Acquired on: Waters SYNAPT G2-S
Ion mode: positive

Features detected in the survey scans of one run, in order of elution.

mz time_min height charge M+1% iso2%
519.390 10.45 1.6e3 - - -
876.597 10.45 5.5e2 - - -
280.098 10.45 4.1e2 - - -
818.673 10.45 3.8e2 - - -
698.590 10.45 3.5e2 - - -
615.449 10.45 3.1e2 - - -
505.389 10.47 5.3e3 - - -
496.875 10.47 2.7e3 - - -
992.743 10.47 1.2e3 - - -
859.603 10.47 1.2e3 - - -
875.574 10.47 3.1e2 - - -
820.653 10.47 3.1e2 - - -
533.306 10.47 3.0e2 - - -
414.269 10.47 2.5e2 - - -
458.274 10.49 2.6e3 1 36 -
948.718 10.49 2.5e3 - - -
483.375 10.49 1.3e3 - - -
1002.734 10.49 9.9e2 1 63 -
395.167 10.49 4.7e2 - - -
443.305 10.49 4.6e2 - - -
151.097 10.49 3.2e2 - - -
703.493 10.49 3.0e2 - - -
570.458 10.49 2.9e2 - - -
904.691 10.51 3.6e3 - - -
810.753 10.51 7.2e2 - - -
831.678 10.51 6.9e2 - - -
850.784 10.51 6.3e2 - - -
844.684 10.51 5.5e2 - - -
801.633 10.51 3.8e2 - - -
593.418 10.51 3.1e2 - - -
594.457 10.51 3.0e2 - - -
787.626 10.51 2.9e2 - - -
601.442 10.51 2.8e2 - - -
688.522 10.51 2.8e2 - - -
696.574 10.51 2.7e2 - - -
877.804 10.51 2.6e2 - - -
626.659 10.51 2.6e2 - - -
919.694 10.51 2.6e2 - - -
860.667 10.53 3.1e3 - - -
958.701 10.53 1.9e3 1 62 14
1002.720 10.53 2.9e2 - - -
702.535 10.53 2.9e2 - - -
869.693 10.55 5.0e2 - - -
979.631 10.55 3.5e2 - - -
862.671 10.55 3.4e2 - - -
523.472 10.55 3.1e2 - - -
830.665 10.55 3.0e2 - - -
825.696 10.55 2.9e2 - - -
816.641 10.57 3.6e3 1 40 14
447.404 10.57 1.2e3 - - -
817.662 10.57 7.4e2 1 56 28
705.501 10.57 5.0e2 - - -
430.389 10.57 4.1e2 - - -
799.677 10.57 4.1e2 - - -
577.341 10.57 3.8e2 - - -
855.687 10.57 3.3e2 - - -
733.509 10.57 3.2e2 - - -
801.648 10.57 3.1e2 - - -
952.727 10.57 3.1e2 - - -
483.221 10.57 2.9e2 - - -
523.601 10.57 2.7e2 - - -
790.639 10.57 2.6e2 - - -
903.730 10.57 2.6e2 - - -
914.676 10.58 3.7e3 1 55 17
772.613 10.58 2.4e3 1 60 16
964.762 10.58 5.3e2 1 56 -
733.528 10.58 4.3e2 - - -
935.608 10.58 4.0e2 1 52 -
301.073 10.58 3.4e2 - - -
717.508 10.58 3.4e2 - - -
598.629 10.58 2.6e2 - - -
842.667 10.58 2.5e2 - - -
860.606 10.60 6.0e2 1 73 -
959.714 10.60 5.7e2 - - -
703.546 10.60 4.7e2 - - -
326.380 10.60 3.8e2 - - -
368.425 10.60 3.6e2 - - -
838.782 10.60 3.3e2 - - -
883.709 10.60 2.8e2 - - -
919.709 10.60 2.7e2 - - -
792.669 10.60 2.7e2 - - -
571.424 10.60 2.7e2 - - -
870.650 10.62 5.4e3 1 55 19
728.587 10.62 2.4e3 1 32 -
645.458 10.62 5.2e2 - - -
891.585 10.62 5.0e2 1 39 -
280.096 10.62 4.3e2 - - -
720.517 10.62 4.0e2 - - -
215.126 10.62 3.8e2 - - -
892.578 10.62 3.3e2 - - -
638.401 10.62 3.0e2 - - -
309.280 10.62 3.0e2 - - -
684.561 10.63 1.9e3 - - -
719.523 10.63 7.5e2 - - -
686.552 10.63 3.9e2 - - -
577.449 10.63 3.5e2 - - -
917.689 10.63 2.8e2 - - -
891.575 10.65 8.5e2 1 23 -
900.795 10.65 4.5e2 - - -
734.540 10.65 2.9e2 - - -
906.686 10.65 2.5e2 - - -
640.534 10.67 1.4e3 - - -
481.471 10.67 3.6e2 - - -
849.772 10.67 3.4e2 - - -
355.071 10.67 3.1e2 - - -
418.264 10.67 2.8e2 - - -
195.123 10.67 2.5e2 - - -
610.183 10.69 3.6e3 1 57 45
847.553 10.69 1.1e3 1 59 -
587.550 10.69 5.8e2 1 56 -
912.663 10.69 4.3e2 - - -
698.593 10.69 3.8e2 - - -
717.561 10.69 3.7e2 - - -
864.664 10.69 3.4e2 - - -
133.064 10.69 3.3e2 - - -
909.695 10.69 3.0e2 - - -
787.673 10.69 3.0e2 - - -
790.638 10.69 2.9e2 - - -
846.748 10.69 2.5e2 - - -
488.393 10.70 6.1e3 1 34 -
552.483 10.70 1.0e3 - - -
565.565 10.70 5.0e2 - - -
729.563 10.70 4.6e2 - - -
720.525 10.70 4.3e2 - - -
831.579 10.70 3.3e2 - - -
801.636 10.70 2.8e2 - - -
788.554 10.70 2.7e2 - - -
897.737 10.70 2.7e2 - - -
635.487 10.72 2.6e3 2 57 -
565.388 10.72 9.0e2 - - -
471.289 10.72 5.8e2 - - -
864.596 10.72 5.8e2 - - -
884.542 10.72 5.4e2 - - -
385.273 10.72 4.6e2 - - -
895.714 10.72 3.6e2 - - -
833.238 10.72 3.5e2 1 83 -
720.536 10.72 3.4e2 - - -
833.685 10.72 2.8e2 - - -
803.526 10.74 1.4e3 1 37 -
843.681 10.74 7.3e2 - - -
512.377 10.74 3.6e2 - - -
732.520 10.74 3.4e2 - - -
151.097 10.74 3.1e2 - - -
848.549 10.74 3.1e2 - - -
601.440 10.74 3.0e2 - - -
746.546 10.74 2.9e2 - - -
867.512 10.74 2.5e2 - - -
743.528 10.75 9.7e2 1 43 -
455.312 10.75 8.6e2 - - -
829.667 10.75 6.2e2 - - -
787.561 10.75 5.8e2 1 72 -
594.373 10.75 5.0e2 - - -
836.758 10.75 4.3e2 - - -
814.577 10.75 4.0e2 - - -
770.560 10.75 4.0e2 - - -
855.678 10.75 3.7e2 - - -
704.546 10.75 3.3e2 - - -
731.521 10.75 2.8e2 - - -
539.371 10.75 2.5e2 - - -
738.571 10.78 7.4e3 1 40 12
696.648 10.78 1.9e3 1 57 -
227.200 10.78 1.2e3 - - -
471.285 10.78 1.1e3 1 24 -
810.749 10.78 1.1e3 - - -
789.636 10.78 5.7e2 - - -
864.581 10.78 4.8e2 1 63 -
847.559 10.78 4.7e2 - - -
898.772 10.78 4.6e2 1 49 -
743.519 10.78 4.5e2 - - -
714.585 10.78 4.3e2 - - -
526.430 10.78 4.2e2 - - -
603.524 10.78 4.2e2 - - -
522.385 10.78 4.1e2 - - -
587.543 10.78 4.0e2 - - -
818.672 10.78 3.9e2 - - -
815.703 10.78 3.9e2 - - -
512.412 10.78 3.9e2 - - -
537.488 10.78 3.7e2 - - -
462.285 10.78 3.6e2 - - -
783.723 10.78 3.5e2 - - -
814.686 10.78 3.1e2 - - -
379.194 10.78 2.6e2 - - -
230.142 10.78 2.6e2 - - -
377.325 10.78 2.6e2 - - -
759.501 10.80 1.7e3 1 44 19
228.205 10.80 3.4e2 - - -
393.242 10.80 2.5e2 - - -
715.474 10.82 1.9e3 1 46 -
695.548 10.82 1.8e3 - - -
699.498 10.82 1.1e3 1 56 -
832.685 10.82 4.8e2 - - -
745.531 10.82 4.6e2 - - -
876.798 10.82 4.5e2 - - -
517.329 10.82 4.1e2 - - -
919.717 10.82 3.2e2 - - -
603.537 10.82 2.9e2 - - -
884.710 10.82 2.8e2 - - -
187.145 10.82 2.5e2 - - -
430.388 10.83 4.5e2 - - -
473.308 10.83 3.8e2 - - -
301.075 10.83 3.4e2 - - -
323.058 10.83 3.1e2 - - -
638.395 10.83 2.9e2 - - -
150.113 10.83 2.5e2 - - -
721.544 10.85 4.6e2 - - -
744.554 10.85 3.4e2 - - -
724.609 10.85 3.3e2 - - -
549.486 10.85 3.2e2 - - -
388.393 10.85 3.2e2 - - -
715.591 10.85 2.8e2 - - -
655.474 10.87 1.6e3 1 36 -
656.485 10.87 6.7e2 - - -
871.702 10.87 5.4e2 - - -
733.539 10.87 4.9e2 - - -
897.727 10.87 4.4e2 - - -
694.545 10.89 5.2e3 - - -
650.517 10.89 1.3e3 1 23 -
671.449 10.89 1.2e3 1 42 -
884.662 10.89 8.0e2 - - -
489.208 10.89 6.6e2 - - -
703.444 10.89 6.2e2 - - -
696.556 10.89 3.9e2 - - -
177.112 10.89 3.6e2 - - -
815.643 10.89 3.4e2 - - -
677.434 10.90 1.1e3 1 41 -
661.463 10.90 7.0e2 - - -
815.651 10.90 6.0e2 - - -
522.470 10.90 5.5e2 - - -
638.482 10.90 5.5e2 - - -
696.549 10.90 4.6e2 - - -
870.700 10.90 4.3e2 - - -
651.520 10.90 4.2e2 - - -
703.451 10.92 8.1e2 - - -
687.481 10.92 4.5e2 - - -
826.639 10.92 3.7e2 - - -
393.296 10.92 3.1e2 - - -
527.427 10.92 2.9e2 - - -
871.716 10.94 6.0e2 - - -
538.357 10.94 5.1e2 - - -
792.704 10.94 3.2e2 - - -
668.615 10.94 2.9e2 - - -
814.638 10.94 2.6e2 - - -
683.518 10.94 2.5e2 - - -
818.670 10.95 4.5e2 - - -
552.502 10.95 3.1e2 - - -
628.431 10.95 2.5e2 - - -
840.643 10.97 1.2e3 - - -
841.645 10.97 1.1e3 - - -
855.686 10.97 4.6e2 - - -
827.635 10.97 4.3e2 - - -
407.336 10.97 4.0e2 - - -
283.174 10.97 2.8e2 - - -
618.565 10.97 2.8e2 - - -
459.273 10.97 2.7e2 - - -
733.507 10.97 2.6e2 - - -
666.638 10.99 7.7e2 - - -
393.239 10.99 6.7e2 - - -
801.690 10.99 4.8e2 - - -
703.545 10.99 4.1e2 - - -
850.787 10.99 3.9e2 - - -
820.561 10.99 3.6e2 - - -
700.519 10.99 3.6e2 - - -
747.543 10.99 3.3e2 - - -
172.094 10.99 3.2e2 - - -
801.627 10.99 3.0e2 - - -
806.721 10.99 2.8e2 - - -
334.338 10.99 2.5e2 - - -
830.672 11.01 5.9e2 - - -
682.508 11.01 5.9e2 - - -
611.448 11.01 4.9e2 - - -
717.500 11.01 3.9e2 - - -
841.720 11.01 3.2e2 - - -
712.611 11.01 3.0e2 - - -
909.709 11.01 2.9e2 - - -
250.178 11.01 2.7e2 - - -
832.239 11.02 6.0e2 - - -
747.554 11.02 4.8e2 - - -
780.549 11.02 4.5e2 - - -
627.425 11.02 3.6e2 - - -
439.196 11.02 3.3e2 - - -
742.616 11.02 2.5e2 - - -
469.328 11.05 3.3e3 1 37 -
796.614 11.05 2.4e3 1 39 -
664.508 11.05 2.3e3 2 68 -
565.385 11.05 1.2e3 - - -
355.283 11.05 9.6e2 - - -
831.685 11.05 9.2e2 - - -
327.253 11.05 8.2e2 - - -
824.771 11.05 8.1e2 1 59 -
845.694 11.05 7.8e2 - - -
516.424 11.05 6.5e2 - - -
523.472 11.05 6.0e2 - - -
856.727 11.05 4.9e2 - - -
803.654 11.05 4.7e2 - - -
326.378 11.05 4.6e2 - - -
522.383 11.05 4.6e2 - - -
799.674 11.05 3.6e2 - - -
851.790 11.05 3.5e2 - - -
539.357 11.05 3.4e2 - - -
898.730 11.05 3.4e2 - - -
849.773 11.05 3.4e2 - - -
877.800 11.05 3.3e2 - - -
658.511 11.05 3.2e2 - - -
600.521 11.05 3.2e2 - - -
313.184 11.05 3.2e2 - - -
848.756 11.05 3.2e2 - - -
828.711 11.05 3.1e2 - - -
488.392 11.05 3.1e2 - - -
414.269 11.05 3.1e2 - - -
482.405 11.05 3.0e2 - - -
351.098 11.05 3.0e2 - - -
649.481 11.05 3.0e2 - - -
369.350 11.05 3.0e2 - - -
813.598 11.05 3.0e2 - - -
854.727 11.05 3.0e2 - - -
847.700 11.05 3.0e2 - - -
430.242 11.05 2.8e2 - - -
821.739 11.05 2.7e2 - - -
862.792 11.05 2.5e2 - - -
363.311 11.05 2.5e2 - - -
706.510 11.07 4.4e2 - - -
487.306 11.07 4.1e2 - - -
672.538 11.07 3.5e2 - - -
421.350 11.07 2.5e2 - - -
656.494 11.09 5.2e2 - - -
719.529 11.09 4.3e2 - - -
354.284 11.09 3.2e2 - - -
217.105 11.09 3.2e2 - - -
670.559 11.09 3.0e2 - - -
781.559 11.09 2.5e2 - - -
801.668 11.09 2.5e2 - - -
494.566 11.10 2.3e3 1 39 -
689.530 11.10 3.7e2 - - -
447.345 11.10 3.7e2 - - -
726.526 11.10 3.3e2 - - -
867.686 11.10 3.2e2 - - -
869.708 11.10 3.0e2 - - -
731.525 11.10 2.8e2 - - -
802.695 11.10 2.7e2 - - -
691.488 11.12 5.3e2 - - -
677.473 11.12 3.0e2 - - -
523.337 11.12 2.6e2 - - -
575.501 11.12 2.6e2 - - -
752.587 11.14 2.3e3 1 25 -
539.379 11.14 5.1e2 - - -
789.627 11.14 4.6e2 - - -
726.622 11.14 3.4e2 - - -
309.278 11.14 3.2e2 - - -
379.193 11.14 2.8e2 - - -
231.251 11.14 2.7e2 - - -
828.653 11.14 2.6e2 - - -
705.506 11.15 8.0e2 1 47 -
559.518 11.15 5.1e2 - - -
731.576 11.15 3.4e2 - - -
776.620 11.15 3.0e2 - - -
311.293 11.15 2.5e2 - - -
485.302 11.17 3.2e3 - - -
533.310 11.17 5.7e2 - - -
752.577 11.17 5.7e2 - - -
796.726 11.17 5.0e2 - - -
537.531 11.17 4.9e2 - - -
605.475 11.17 4.0e2 - - -
871.728 11.17 3.5e2 - - -
606.470 11.17 3.4e2 - - -
871.651 11.17 3.1e2 - - -
583.410 11.17 3.1e2 - - -
877.656 11.17 2.9e2 - - -
607.465 11.17 2.8e2 - - -
732.576 11.17 2.6e2 - - -
621.449 11.19 8.7e2 - - -
240.232 11.19 4.2e2 - - -
746.556 11.19 3.4e2 - - -
538.354 11.19 3.3e2 - - -
731.512 11.19 2.6e2 - - -
816.660 11.19 2.6e2 - - -
811.754 11.21 5.3e2 - - -
898.780 11.21 4.1e2 - - -
820.728 11.21 3.8e2 - - -
801.698 11.21 3.8e2 - - -
827.652 11.21 3.4e2 - - -
683.512 11.21 3.0e2 - - -
175.132 11.21 2.9e2 - - -
715.549 11.21 2.6e2 - - -
902.808 11.22 4.5e2 - - -
834.236 11.22 3.9e2 - - -
900.790 11.22 3.8e2 - - -
291.140 11.22 3.8e2 - - -
898.732 11.22 3.6e2 - - -
832.693 11.22 3.5e2 - - -
796.745 11.22 3.3e2 - - -
556.442 11.22 3.3e2 - - -
816.649 11.22 3.3e2 - - -
692.486 11.22 3.0e2 - - -
575.490 11.22 2.9e2 - - -
708.560 11.24 2.1e3 1 41 -
464.348 11.24 5.0e2 - - -
855.681 11.24 5.0e2 - - -
782.715 11.24 4.9e2 - - -
684.576 11.24 3.3e2 - - -
851.783 11.24 3.0e2 - - -
